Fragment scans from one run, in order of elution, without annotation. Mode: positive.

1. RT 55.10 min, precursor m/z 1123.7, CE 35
s [>50%]: [1065.6]
m [15-50%]: [1105.7]
w [<15%]: [863.5; 994.6; 1037.6; 1066.7; 1095.6]

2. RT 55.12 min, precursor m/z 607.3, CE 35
s [>50%]: [395.2]
w [<15%]: [363.2; 396.3; 575.3]

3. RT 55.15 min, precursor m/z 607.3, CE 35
s [>50%]: [395.2]
w [<15%]: [363.2; 396.3; 575.4]

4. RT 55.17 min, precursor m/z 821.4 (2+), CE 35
s [>50%]: [682.3; 804.2; 812.7]
m [15-50%]: [396.3; 478.4; 648.5; 668.3; 669.0; 677.0; 683.0; 690.9; 701.8; 725.1; 733.5; 739.1; 799.1; 805.0; 962.5; 1133.5; 1141.5; 1169.5; 1170.6; 1226.5; 1246.6; 1247.7]
w [<15%]: [813.6; 1134.6; 1227.6]

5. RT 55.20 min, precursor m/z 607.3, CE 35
s [>50%]: [395.2]
w [<15%]: [363.2; 396.2; 575.3]

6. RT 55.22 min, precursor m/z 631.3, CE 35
s [>50%]: [599.3]
w [<15%]: [335.1; 365.2; 387.3; 419.3; 567.2]

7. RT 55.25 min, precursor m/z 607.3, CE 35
s [>50%]: [395.2]
w [<15%]: [363.2; 396.2; 575.2]

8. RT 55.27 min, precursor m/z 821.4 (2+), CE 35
s [>50%]: [668.4; 682.5; 804.2; 812.6; 1226.5]
m [15-50%]: [478.3; 648.4; 676.8; 677.5; 690.9; 725.5; 733.5; 739.0; 798.9; 799.5; 804.9; 813.4; 962.4; 1059.4; 1133.5; 1169.5; 1170.5; 1227.6; 1246.6]
w [<15%]: [724.8; 1134.5; 1141.6; 1247.5]

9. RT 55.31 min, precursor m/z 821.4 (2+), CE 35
s [>50%]: [668.4; 682.5; 804.3; 812.8]
m [15-50%]: [478.2; 648.3; 677.1; 690.7; 693.5; 702.2; 724.9; 730.4; 733.6; 739.1; 799.0; 1070.4; 1133.5; 1134.5; 1169.5; 1170.5; 1226.5; 1227.5; 1246.6; 1247.6]
w [<15%]: [396.3; 583.5; 660.6; 813.5]

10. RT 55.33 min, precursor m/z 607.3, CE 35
s [>50%]: [395.3]
w [<15%]: [363.3; 396.4; 575.2]

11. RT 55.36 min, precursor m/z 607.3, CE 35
s [>50%]: [395.2]
w [<15%]: [363.3; 396.2; 575.2]

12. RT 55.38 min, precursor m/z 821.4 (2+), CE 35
s [>50%]: [668.6; 682.5; 804.2; 812.7]
m [15-50%]: [478.2; 577.5; 648.3; 673.9; 677.1; 690.7; 702.1; 725.1; 733.3; 739.1; 747.3; 799.1; 805.0; 962.5; 1059.4; 1133.5; 1169.5; 1170.4; 1226.5; 1227.5; 1246.6; 1247.7]
w [<15%]: [680.3; 1070.4]

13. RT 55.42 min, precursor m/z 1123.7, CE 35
s [>50%]: [1065.6]
m [15-50%]: [1105.7]
w [<15%]: [863.5; 994.5; 1037.6; 1066.6; 1095.6]

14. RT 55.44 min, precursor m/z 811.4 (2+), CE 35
s [>50%]: [736.7]
m [15-50%]: [679.9; 680.5; 737.5; 788.2; 1164.5]
w [<15%]: [308.2; 456.2; 666.2; 667.0; 681.5; 722.7; 723.5; 727.8; 789.1; 793.3; 794.0; 801.9; 994.5; 995.5; 1065.5; 1066.5; 1165.5; 1166.5; 1221.6; 1222.6]

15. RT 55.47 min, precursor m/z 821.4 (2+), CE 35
s [>50%]: [668.5; 682.6; 739.1; 799.1; 804.2; 812.7]
m [15-50%]: [478.4; 577.4; 583.6; 648.4; 659.7; 676.8; 677.5; 691.0; 701.8; 725.1; 733.5; 804.9; 962.4; 1059.5; 1133.6; 1134.6; 1169.5; 1170.6; 1226.5; 1227.6; 1246.6; 1247.7]

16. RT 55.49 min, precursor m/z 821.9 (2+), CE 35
s [>50%]: [668.6; 682.6; 812.7; 1226.5]
m [15-50%]: [396.2; 478.3; 648.4; 677.1; 683.4; 691.1; 702.0; 725.2; 733.6; 739.0; 799.2; 804.2; 804.9; 813.5; 962.4; 1070.5; 1133.5; 1134.5; 1169.5; 1170.5; 1227.5; 1246.6; 1247.5]
w [<15%]: [669.6]

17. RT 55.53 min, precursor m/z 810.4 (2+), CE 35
s [>50%]: [680.0; 736.5]
m [15-50%]: [666.0; 788.1; 1164.5]
w [<15%]: [308.2; 609.4; 671.3; 722.4; 723.0; 727.8; 792.7; 793.4; 994.4; 1065.5; 1066.6; 1165.5; 1221.6; 1222.6]

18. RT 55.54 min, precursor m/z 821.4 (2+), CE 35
s [>50%]: [668.4; 682.3; 804.3; 812.7; 1226.5]
m [15-50%]: [396.2; 421.3; 478.4; 648.4; 677.2; 683.0; 691.0; 725.1; 738.8; 739.5; 799.2; 813.6; 962.5; 1070.5; 1133.5; 1134.5; 1169.5; 1170.4; 1227.6; 1246.7; 1247.7]
w [<15%]: [673.9; 805.0]

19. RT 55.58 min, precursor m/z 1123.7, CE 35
s [>50%]: [1065.6]
m [15-50%]: [1105.7]
w [<15%]: [863.6; 994.6; 1037.6; 1066.6; 1095.7]

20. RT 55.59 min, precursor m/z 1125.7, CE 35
s [>50%]: [1066.6; 1067.6]
m [15-50%]: [1107.6]
w [<15%]: [995.7; 996.6; 1038.6; 1039.7; 1068.6; 1097.6; 1106.6]

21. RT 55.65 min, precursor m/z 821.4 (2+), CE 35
s [>50%]: [668.5; 682.4; 739.0; 804.1; 812.4; 813.2]
m [15-50%]: [478.3; 577.4; 583.4; 648.4; 659.9; 676.9; 690.8; 702.1; 725.0; 733.7; 798.8; 805.0; 962.6; 1070.4; 1133.5; 1134.6; 1169.5; 1170.5; 1226.5; 1227.7; 1246.7; 1247.7]

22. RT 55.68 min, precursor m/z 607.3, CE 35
s [>50%]: [395.2]
w [<15%]: [363.2; 396.3; 575.2]

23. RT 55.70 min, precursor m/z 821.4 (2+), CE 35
s [>50%]: [668.3; 682.4; 739.0; 804.5; 812.4; 813.1; 1169.5; 1226.5]
m [15-50%]: [478.4; 577.3; 648.4; 668.9; 677.1; 690.8; 701.8; 725.1; 730.5; 733.4; 799.0; 803.8; 1059.4; 1070.5; 1133.5; 1134.5; 1170.5; 1227.5; 1246.6; 1247.7]

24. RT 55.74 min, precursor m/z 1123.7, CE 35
s [>50%]: [1065.6]
m [15-50%]: [1105.6]
w [<15%]: [863.5; 994.6; 1037.6; 1066.7; 1095.7]

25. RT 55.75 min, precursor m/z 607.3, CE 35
s [>50%]: [395.2]
w [<15%]: [363.3; 396.3; 575.2]

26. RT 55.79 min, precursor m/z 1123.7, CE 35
s [>50%]: [1065.6]
m [15-50%]: [1105.6]
w [<15%]: [863.5; 994.6; 1037.6; 1066.6; 1095.7]

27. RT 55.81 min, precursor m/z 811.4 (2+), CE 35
s [>50%]: [680.2; 736.7]
m [15-50%]: [737.6; 788.3; 1165.5]
w [<15%]: [308.2; 456.2; 666.2; 666.9; 680.9; 681.5; 722.8; 723.6; 727.8; 728.5; 789.1; 793.3; 794.1; 801.7; 994.4; 995.5; 1065.5; 1066.5; 1164.5; 1166.6; 1221.6; 1222.6; 1223.5]

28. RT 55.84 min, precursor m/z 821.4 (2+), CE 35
s [>50%]: [668.2; 682.2; 804.2; 813.0; 1133.5; 1169.5; 1226.6; 1246.6]
m [15-50%]: [421.3; 478.3; 648.3; 660.0; 668.9; 673.6; 677.1; 682.9; 691.0; 733.4; 734.0; 739.3; 798.9; 799.5; 804.9; 812.4; 1070.3; 1170.6; 1227.6; 1247.7]

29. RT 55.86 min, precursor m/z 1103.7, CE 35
s [>50%]: [666.3; 667.3; 1085.6]
m [15-50%]: [486.5; 647.2; 648.5; 649.4; 665.2; 1045.5]
w [<15%]: [309.6; 339.1; 340.2; 356.3; 391.3; 458.3; 485.8; 487.3; 504.3; 506.3; 537.2; 560.3; 607.5; 608.9; 714.5; 892.1; 893.5; 894.3; 983.8]

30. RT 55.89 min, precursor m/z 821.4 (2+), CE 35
s [>50%]: [682.5; 812.7]
m [15-50%]: [478.3; 583.4; 668.3; 669.0; 677.1; 702.1; 725.1; 733.7; 739.1; 799.1; 804.2; 813.6; 1133.5; 1134.6; 1169.5; 1170.5; 1226.6; 1227.6; 1246.6; 1247.7]
w [<15%]: [396.2; 648.3; 690.8; 693.7; 804.8; 1070.5]

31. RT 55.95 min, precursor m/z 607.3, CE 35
s [>50%]: [395.2]
w [<15%]: [363.3; 396.3; 575.3]

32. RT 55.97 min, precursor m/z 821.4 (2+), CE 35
s [>50%]: [668.5; 682.5; 804.6; 812.7]
m [15-50%]: [396.3; 478.2; 677.1; 702.1; 733.7; 739.1; 791.5; 799.2; 803.8; 813.7; 1133.6; 1169.5; 1226.5; 1227.5; 1246.6; 1247.7]
w [<15%]: [648.4; 660.1; 669.4; 724.9; 805.4; 962.5; 1134.7; 1170.6]

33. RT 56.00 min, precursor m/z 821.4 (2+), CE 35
s [>50%]: [668.3; 669.0; 682.6; 739.0; 804.2; 812.3; 813.2; 1169.4; 1226.5]
m [15-50%]: [396.2; 478.4; 577.4; 648.4; 677.1; 680.2; 690.9; 702.1; 725.0; 733.7; 799.2; 804.9; 962.5; 1070.4; 1133.4; 1170.4; 1227.7; 1246.6; 1247.7]

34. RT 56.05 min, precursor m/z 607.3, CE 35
s [>50%]: [395.2]
w [<15%]: [363.2; 396.2; 575.2]

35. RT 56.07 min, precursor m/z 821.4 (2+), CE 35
s [>50%]: [668.6; 682.5; 804.2; 812.8]
m [15-50%]: [396.2; 478.4; 659.8; 691.1; 702.1; 725.1; 738.8; 739.4; 799.2; 805.1; 813.7; 1133.5; 1169.5; 1170.5; 1226.5; 1227.5; 1246.6; 1247.6]
w [<15%]: [648.5; 676.9; 677.7; 683.6; 734.1; 1141.6]

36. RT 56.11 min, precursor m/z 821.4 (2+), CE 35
s [>50%]: [682.2; 739.0; 804.6; 812.7; 1169.5; 1226.5; 1246.6]
m [15-50%]: [396.2; 478.4; 648.4; 668.2; 668.9; 677.0; 682.9; 691.1; 733.6; 747.7; 791.9; 799.2; 803.7; 813.6; 962.4; 1070.4; 1133.5; 1134.6; 1170.4; 1227.6; 1247.5]

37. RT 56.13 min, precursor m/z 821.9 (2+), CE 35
s [>50%]: [668.5; 682.5; 804.3; 812.7]
m [15-50%]: [478.3; 648.4; 677.0; 691.0; 702.0; 725.1; 733.6; 739.0; 799.2; 805.1; 813.6; 1133.6; 1134.6; 1169.5; 1170.5; 1226.5; 1227.5; 1246.6; 1247.6]
w [<15%]: [396.3; 693.5; 791.7; 962.4; 1070.4]

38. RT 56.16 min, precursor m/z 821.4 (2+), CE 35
s [>50%]: [682.5; 804.2; 812.7]
m [15-50%]: [478.3; 648.3; 668.5; 690.8; 725.0; 733.5; 739.1; 799.1; 805.0; 813.5; 1133.5; 1134.5; 1169.5; 1226.5; 1227.5; 1246.6]
w [<15%]: [577.4; 655.9; 676.8; 702.1; 791.3; 962.4; 1070.5; 1170.6; 1247.5]

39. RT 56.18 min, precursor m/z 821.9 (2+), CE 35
s [>50%]: [682.5; 804.2; 812.8]
m [15-50%]: [396.2; 478.2; 577.4; 648.4; 668.5; 669.5; 677.0; 690.7; 691.6; 693.7; 725.1; 733.6; 738.8; 739.4; 804.9; 813.7; 1133.5; 1169.6; 1170.5; 1226.5; 1227.6; 1246.6; 1247.5]
w [<15%]: [963.5; 1134.6]

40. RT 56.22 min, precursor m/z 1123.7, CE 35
s [>50%]: [1065.6]
m [15-50%]: [1105.7]
w [<15%]: [863.5; 994.6; 1037.7; 1066.7; 1095.6]

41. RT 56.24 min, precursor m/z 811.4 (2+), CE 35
s [>50%]: [680.2; 736.7]
m [15-50%]: [681.0; 737.5; 788.3]
w [<15%]: [308.2; 456.3; 666.2; 667.1; 722.7; 723.5; 727.7; 728.4; 789.1; 793.3; 794.1; 802.0; 994.5; 995.5; 1065.5; 1066.5; 1067.6; 1164.5; 1165.5; 1166.5; 1221.6; 1222.6; 1223.6]

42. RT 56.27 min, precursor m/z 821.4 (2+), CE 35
s [>50%]: [668.6; 682.6; 804.6; 812.7]
m [15-50%]: [478.3; 577.5; 648.4; 660.2; 677.1; 691.0; 725.6; 733.7; 738.9; 799.5; 803.8; 813.6; 1070.4; 1133.5; 1169.4; 1170.5; 1226.5; 1227.6; 1246.6; 1247.6]
w [<15%]: [396.2; 726.6; 790.2; 1134.5]

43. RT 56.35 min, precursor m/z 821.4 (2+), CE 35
s [>50%]: [668.5; 682.6; 804.5; 812.7]
m [15-50%]: [396.2; 478.3; 583.5; 648.3; 676.9; 680.4; 690.9; 701.9; 724.8; 738.8; 739.4; 799.2; 803.8; 813.5; 962.4; 1133.5; 1134.5; 1169.5; 1170.5; 1226.5; 1227.6; 1246.6; 1247.6]
w [<15%]: [693.6]

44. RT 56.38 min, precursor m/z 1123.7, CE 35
s [>50%]: [1065.6]
m [15-50%]: [1105.6]
w [<15%]: [863.5; 994.6; 1037.6; 1066.7; 1095.6]

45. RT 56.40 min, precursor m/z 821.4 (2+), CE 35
s [>50%]: [668.6; 682.3; 812.7]
m [15-50%]: [478.2; 648.4; 677.3; 683.1; 702.0; 725.6; 733.6; 739.1; 799.1; 804.3; 805.2; 813.6; 1133.6; 1169.5; 1170.6; 1226.5; 1227.6; 1246.6]
w [<15%]: [660.0; 669.6; 674.0; 690.7; 724.9; 1059.4; 1134.6]

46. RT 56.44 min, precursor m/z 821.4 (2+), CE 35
s [>50%]: [668.5; 682.5; 739.0; 804.2; 812.7]
m [15-50%]: [396.2; 478.3; 648.4; 677.1; 690.7; 693.7; 702.0; 725.0; 733.4; 791.7; 799.1; 805.0; 813.6; 1070.4; 1133.5; 1134.5; 1169.4; 1170.6; 1226.4; 1227.5; 1246.6; 1247.6]
w [<15%]: [1141.5]

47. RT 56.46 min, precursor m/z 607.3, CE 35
s [>50%]: [395.2]
w [<15%]: [363.2; 396.2; 575.5]

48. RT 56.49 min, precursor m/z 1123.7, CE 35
s [>50%]: [1065.6]
m [15-50%]: [1105.6]
w [<15%]: [994.6; 1037.6; 1066.6; 1095.6]

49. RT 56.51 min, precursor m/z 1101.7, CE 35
s [>50%]: [665.4]
m [15-50%]: [485.3; 647.3; 1043.4; 1083.6]
w [<15%]: [339.2; 372.3; 486.2; 504.3; 514.2; 536.3; 598.3; 607.2; 619.4; 632.3; 745.3; 834.5; 891.4; 892.4; 970.6; 988.4]

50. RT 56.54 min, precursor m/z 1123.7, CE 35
s [>50%]: [1065.6]
m [15-50%]: [1105.7]
w [<15%]: [863.4; 994.6; 1037.7; 1066.7; 1095.6]

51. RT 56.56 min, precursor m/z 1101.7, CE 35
s [>50%]: [665.4]
m [15-50%]: [485.3; 647.4; 1043.5; 1083.5]
w [<15%]: [339.3; 372.1; 391.3; 486.4; 504.4; 514.2; 598.4; 607.2; 632.3; 637.4; 745.4; 834.4; 873.6; 891.6; 892.4; 970.4; 988.4; 1073.6]

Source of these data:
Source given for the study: Hevea brasiliensis
Instrument: LTQ-FT (Thermo Fisher Scientific)
Sample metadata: isolate: KDRI2022_MSR1_SSP002; organism: Hevea brasiliensis; tissue: leaf
Study: Hevea brasiliensis leaf metabolite analysis
